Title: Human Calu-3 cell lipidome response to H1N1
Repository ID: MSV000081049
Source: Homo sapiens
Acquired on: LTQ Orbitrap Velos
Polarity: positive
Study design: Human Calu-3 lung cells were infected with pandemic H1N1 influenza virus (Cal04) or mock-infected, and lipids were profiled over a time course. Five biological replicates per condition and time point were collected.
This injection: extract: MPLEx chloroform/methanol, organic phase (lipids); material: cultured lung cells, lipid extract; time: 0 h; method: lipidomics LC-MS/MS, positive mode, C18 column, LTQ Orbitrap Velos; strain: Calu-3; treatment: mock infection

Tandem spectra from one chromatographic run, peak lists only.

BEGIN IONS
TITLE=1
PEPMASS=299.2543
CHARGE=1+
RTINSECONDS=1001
282.139 999
97.100 865
253.191 744
109.100 652
95.084 572
268.259 530
111.115 519
245.225 391
281.185 304
189.160 299
133.099 298
91.053 291
163.146 284
123.115 276
135.117 268
140.838 258
149.131 257
119.084 256
281.265 243
175.145 239
147.114 236
177.195 218
END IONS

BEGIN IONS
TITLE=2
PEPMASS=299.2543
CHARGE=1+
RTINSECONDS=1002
281.250 999
263.283 486
253.156 227
199.078 146
283.043 110
225.159 104
221.117 73
220.219 67
239.012 65
282.185 58
245.305 54
197.154 52
183.190 43
229.161 38
271.210 34
240.224 29
141.134 29
113.092 26
153.160 26
143.177 26
289.789 25
179.101 18
END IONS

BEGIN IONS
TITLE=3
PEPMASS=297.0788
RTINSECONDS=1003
91.053 999
279.228 629
205.098 564
219.113 539
193.098 419
181.098 263
281.047 221
129.068 180
261.217 154
95.084 118
167.083 112
109.100 88
105.068 84
135.115 84
123.115 73
243.208 71
169.156 66
121.100 63
149.130 48
117.068 45
233.223 42
147.115 34
END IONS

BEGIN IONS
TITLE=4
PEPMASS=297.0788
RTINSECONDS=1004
281.082 999
279.192 927
219.068 915
181.185 160
205.181 97
193.188 57
280.314 52
261.256 45
167.025 43
237.128 42
141.097 37
251.203 28
241.229 25
220.137 22
217.182 16
250.286 15
225.236 15
243.259 14
297.083 13
85.097 13
179.086 11
197.203 11
END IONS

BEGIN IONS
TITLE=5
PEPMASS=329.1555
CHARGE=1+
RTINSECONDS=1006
187.109 999
269.186 227
98.983 200
209.093 173
268.260 148
227.139 61
105.068 44
213.124 34
174.990 29
199.109 28
133.063 26
195.033 20
91.053 18
203.044 17
227.176 17
208.117 17
105.032 14
176.987 14
251.175 12
131.048 12
203.068 11
181.098 10
END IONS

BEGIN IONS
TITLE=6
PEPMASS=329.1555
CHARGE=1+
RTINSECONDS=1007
187.068 999
269.259 527
253.036 342
311.048 213
250.952 170
209.055 155
273.145 133
255.190 42
227.135 36
212.988 32
312.119 28
203.129 26
175.022 25
207.124 22
234.859 21
217.123 19
271.133 18
183.171 16
197.191 16
211.181 16
246.992 16
237.115 14
END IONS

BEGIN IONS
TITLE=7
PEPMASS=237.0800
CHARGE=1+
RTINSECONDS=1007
195.033 999
116.967 800
237.079 119
134.977 105
152.987 30
105.032 17
117.068 12
END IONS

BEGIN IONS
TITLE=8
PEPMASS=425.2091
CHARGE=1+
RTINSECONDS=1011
365.119 999
407.239 463
408.318 230
366.249 148
369.209 129
381.093 107
393.266 95
367.111 86
389.117 85
231.218 51
370.289 50
305.078 40
269.191 36
267.246 35
335.292 35
233.042 32
307.249 32
302.177 30
230.173 30
323.208 30
396.060 27
296.161 25
END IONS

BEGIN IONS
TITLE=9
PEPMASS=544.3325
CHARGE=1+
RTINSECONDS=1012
184.071 999
104.106 525
544.331 130
526.321 85
258.106 25
124.998 19
END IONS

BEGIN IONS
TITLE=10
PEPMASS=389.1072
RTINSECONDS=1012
333.097 999
277.035 128
149.021 59
371.290 54
231.075 48
161.129 30
277.784 29
264.786 29
108.960 28
112.952 26
END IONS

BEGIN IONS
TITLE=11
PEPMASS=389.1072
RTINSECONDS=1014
333.077 999
370.852 137
329.204 74
372.258 71
353.263 69
360.876 47
357.021 34
359.416 33
345.193 32
347.740 32
305.013 30
331.247 29
354.411 28
346.261 26
329.931 26
256.129 22
342.268 22
319.245 19
344.145 19
285.013 17
182.207 17
260.067 14
END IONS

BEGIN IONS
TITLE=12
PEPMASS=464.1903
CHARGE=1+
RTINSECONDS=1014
270.238 999
405.235 371
257.030 175
408.100 168
171.135 117
163.013 68
275.005 57
124.998 56
184.070 52
258.036 49
352.039 49
441.214 47
399.198 45
242.172 45
200.919 39
181.020 39
111.018 38
264.078 38
136.037 34
375.879 33
422.217 33
387.865 31
END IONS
